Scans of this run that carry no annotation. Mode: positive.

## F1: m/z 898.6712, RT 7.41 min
466.3270   999;
455.3317   696;
467.3302   292;
456.3378   186;
448.3162   139;
468.3309   119;
312.3283   109;
294.3127   67;
341.3004   62;
423.2781   47

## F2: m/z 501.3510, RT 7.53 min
501.3562   999;
499.3207   124;
313.2776   120;
184.0706   97;
463.3389   78;
163.0613   68;
129.0586   63;
105.0694   62;
327.3033   62;
229.0487   61;
499.2692   61;
337.0406   56;
202.0229   55;
419.1069   55;
282.9486   50;
258.0789   49;
327.2800   49

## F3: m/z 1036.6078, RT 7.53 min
526.3097   999;
341.3025   890;
421.2691   279;
527.3111   270;
508.3057   253;
342.3112   231;
106.0531   189;
555.2632   139;
524.3705   119;
88.0409   108;
548.3101   86;
422.2696   81;
493.2888   78;
570.2852   70;
525.3737   67;
572.2939   61;
260.0549   60;
164.1572   60;
413.2402   59;
136.0779   56;
509.2975   56;
526.2515   55;
506.3002   54;
513.2350   54;
181.0930   53;
494.2954   52;
496.3478   51;
851.3981   51

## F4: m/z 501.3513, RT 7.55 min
501.3535   999;
313.2762   127;
499.3155   64;
179.1754   54;
109.0686   48;
123.0482   47;
177.1477   47;
136.0790   45;
145.1030   44;
179.1018   44;
137.0604   43;
159.0910   43;
468.4792   43;
324.2848   39;
281.1759   39;
109.1011   38;
390.2215   38;
350.0544   37

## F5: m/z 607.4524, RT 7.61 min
607.4515   999;
337.2331   456;
165.0902   144;
338.2419   69;
293.2142   67;
280.2404   34;
180.1461   32;
309.1298   32;
477.2293   32;
166.0935   30;
266.0472   30;
137.0685   30;
184.0745   28;
447.2190   27;
151.0796   25;
238.9493   25;
206.1083   24;
465.2302   24;
265.1451   22;
296.2711   22;
126.0616   21;
227.0702   21

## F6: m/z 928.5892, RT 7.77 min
341.3041   999;
526.3170   190;
421.2707   174;
549.3009   157;
342.3023   146;
548.2932   135;
508.3086   122;
425.2644   120;
354.3041   100;
495.3111   93;
527.3182   88;
106.0481   86;
173.0213   76;
555.2714   75;
422.2750   74;
461.2697   74;
550.2962   72;
155.0102   63;
344.3372   52;
287.0950   51;
522.2725   50;
384.2816   49;
527.2734   49;
527.1884   48;
260.0429   47;
525.3509   46;
549.2399   45;
325.1890   43

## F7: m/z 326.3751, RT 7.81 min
326.3767   999;
186.2215   778;
184.2034   105;
187.2244   87

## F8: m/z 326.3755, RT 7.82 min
326.3767   999;
186.2214   953;
184.2057   117;
187.2243   113

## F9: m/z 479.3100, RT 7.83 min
479.3165   999;
187.0344   141;
327.1952   130;
395.2554   95;
153.0866   55;
315.2280   53;
477.3123   53;
98.9889   52;
161.1318   51;
113.0610   50;
200.0803   48;
150.1396   46;
155.0093   46;
285.9698   46;
401.1145   46;
396.2469   45;
121.0674   44;
100.0764   43;
185.0673   43;
225.0857   42;
177.1312   41;
309.3270   41;
204.1779   40;
212.9293   39;
203.0493   38;
149.0932   38;
157.1060   38;
181.0381   38

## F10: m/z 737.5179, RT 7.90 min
378.2693   999;
263.2330   589;
379.2705   584;
377.2643   518;
411.1994   342;
245.2255   226;
380.2766   225;
184.0716   148;
383.2472   139;
337.2703   125;
233.0067   118;
413.2073   108;
123.1148   102;
383.2188   102;
414.2055   85;
381.1914   77;
264.2406   75;
412.2080   64;
338.2766   62;
165.1663   61;
179.1787   57;
133.0824   56;
355.2792   54;
385.2365   53;
169.0264   51;
245.0284   49;
143.1001   48;
409.1851   46

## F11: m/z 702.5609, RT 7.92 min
348.2865   999;
377.2645   402;
184.0721   289;
347.1956   168;
349.2893   168;
378.2675   121;
348.1965   58

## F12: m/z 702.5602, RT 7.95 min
184.0721   999;
348.2856   849;
377.2646   437;
349.2874   220;
347.1920   212;
378.2692   133;
185.0746   59

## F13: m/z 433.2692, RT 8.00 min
151.0757   999;
112.9999   463;
169.0247   166;
152.0802   109;
123.0805   68;
107.0872   49;
93.0721   41;
135.1137   41

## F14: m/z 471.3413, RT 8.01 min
471.3425   999;
321.2721   216;
155.0102   122;
98.9860   91;
195.1041   57;
151.1157   50;
153.0834   47;
158.1607   45;
211.0906   44;
213.0821   44;
137.1333   43;
468.5258   42;
156.9645   41;
218.9570   41;
224.2264   41;
137.0989   40;
261.1226   40

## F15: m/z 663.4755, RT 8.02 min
663.4779   999;
348.2820   133;
349.2371   85;
337.2650   72;
309.1222   60;
309.1437   54;
660.4407   52;
445.3312   52;
194.9803   51;
337.2348   49;
343.2499   48;
348.2525   45;
227.9100   43;
184.9630   42;
350.2350   41;
184.0745   40;
273.0642   39;
323.1926   39;
335.2340   39;
211.0956   36;
177.0840   36;
337.1849   35;
367.2438   34;
176.1516   34;
336.2529   34;
341.3031   34;
349.8213   34;
106.0637   33

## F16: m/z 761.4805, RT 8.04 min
184.0726   999;
761.4809   843;
377.2607   115;
403.2844   97;
179.1401   71;
185.0785   57;
129.0548   56;
471.3441   52;
337.2682   50;
718.4437   49;
511.4728   42;
159.0407   41;
404.2829   41

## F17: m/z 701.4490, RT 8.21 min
373.2094   999;
184.0723   411;
374.2128   234

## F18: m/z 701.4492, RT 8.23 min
373.2085   999;
184.0720   668;
374.2135   284

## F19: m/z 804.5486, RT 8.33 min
621.4836   999;
804.5480   859;
146.9810   802;
745.4742   711;
746.4797   453;
622.4888   437;
184.0724   274;
599.4984   193;
747.4863   114;
623.4910   105;
449.2984   89;
450.2966   88;
86.0984   85;
625.5137   85;
749.4987   55;
313.2727   54;
600.5117   49;
164.9916   45;
477.2294   42

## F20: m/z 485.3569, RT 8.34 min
485.3576   999;
321.2747   404;
187.0765   85;
483.3731   78;
322.2813   67;
349.1997   48;
155.0121   42;
78.0195   40;
335.1497   38;
253.1345   36;
465.1728   30;
309.1272   30;
296.1681   29;
188.0735   26;
337.1148   26;
161.0954   24

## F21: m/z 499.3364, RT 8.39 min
499.3348   999;
140.0681   125;
481.3336   95;
184.0740   62;
209.0778   60;
173.0178   54;
156.0110   53;
135.1134   52;
279.0959   47;
166.0919   44;
87.1024   41;
110.1076   40;
178.0886   40;
98.9798   39;
220.0730   38;
181.0860   35;
203.1190   35;
253.1309   35;
124.9358   35;
119.0845   34;
173.8442   34;
149.0283   33;
189.1252   33;
497.3255   33;
393.1870   32;
141.0833   32;
203.1805   32

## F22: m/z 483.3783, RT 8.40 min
483.3797   999;
453.3664   124;
481.3630   88;
155.0094   85;
170.9795   77;
135.1173   68;
481.3257   63;
437.1960   49;
177.0854   48;
250.1856   41;
237.1062   39;
350.7543   37;
184.0729   36;
276.1116   36;
454.3728   34;
193.0521   33;
294.1780   32;
137.0549   31;
165.0853   31;
313.2175   30;
454.4810   30

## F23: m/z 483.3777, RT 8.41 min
483.3783   999;
481.3297   156;
453.3642   62;
247.1284   53;
181.0861   50;
321.2741   42;
155.0096   40;
83.0875   39;
225.2366   39;
219.0959   36;
107.0454   36;
272.0930   36;
306.1366   35;
238.2154   32;
257.2468   32;
186.0762   31

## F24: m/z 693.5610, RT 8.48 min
337.2701   999;
379.2784   583;
338.2747   229;
380.2827   132;
184.0706   77;
325.2072   54;
355.1781   45

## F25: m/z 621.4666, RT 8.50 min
621.4671   999;
337.2320   647;
338.2367   118;
307.2228   97

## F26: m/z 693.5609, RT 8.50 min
337.2706   999;
379.2785   563;
325.2117   201;
380.2844   125;
177.1183   115;
338.2744   111;
123.0418   110;
303.2267   88;
379.1814   87;
381.1908   79;
209.0772   77;
691.4921   77;
135.0039   76;
413.2866   70;
296.2043   67;
250.0803   65;
195.1229   63;
427.2903   63;
258.0507   59;
173.1298   58;
267.1135   55;
140.0638   53;
339.1592   53;
463.2317   53

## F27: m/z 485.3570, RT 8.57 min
485.3578   999;
187.0389   109;
483.3608   63;
148.9884   53;
98.9850   53;
133.0890   49;
181.0773   49;
214.1089   48;
353.1794   48;
238.1123   47;
237.1103   44;
119.0860   40;
300.0129   40;
164.0797   39;
86.0956   38;
482.2579   38;
93.0714   38;
170.9769   38;
121.0994   37

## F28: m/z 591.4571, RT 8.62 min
591.4580   999;
293.2069   355;
321.2409   298;
184.0736   48;
294.2076   47;
322.2455   47;
131.0929   25;
287.0887   23;
358.2031   23;
560.3714   21;
423.3657   19;
361.8685   19;
421.2027   19;
294.1814   19;
253.1575   19;
279.2458   19;
335.1827   19;
97.0695   18;
453.2300   18;
135.0816   18;
175.1502   17;
193.0805   17;
323.2512   17;
265.0430   17;
81.0721   17;
201.1367   17;
209.1122   17;
251.1170   17

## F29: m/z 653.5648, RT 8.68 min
339.2844   999;
337.2693   790;
340.2892   142;
338.2750   122;
214.1443   91;
335.2563   65;
339.1406   47

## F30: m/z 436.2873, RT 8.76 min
112.9997   999;
169.0260   522;
109.1016   177;
139.0154   91;
137.0518   83;
114.0029   72;
137.0678   72;
155.0031   56;
170.0311   53;
114.9995   50;
303.2003   47;
123.1171   46;
124.9715   46;
123.0791   44;
153.0277   44;
252.1085   44;
107.0890   43;
282.1107   43;
161.1334   40;
323.2883   40

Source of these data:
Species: Mus musculus
MS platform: maXis 4G
Study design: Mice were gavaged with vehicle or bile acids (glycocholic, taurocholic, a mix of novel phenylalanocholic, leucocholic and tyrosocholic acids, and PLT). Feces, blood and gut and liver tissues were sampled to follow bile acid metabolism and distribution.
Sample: material: caecum; extract: methanol-water (7:3); treatment: vehicle
Data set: Bile acids gavage experiment
Accession: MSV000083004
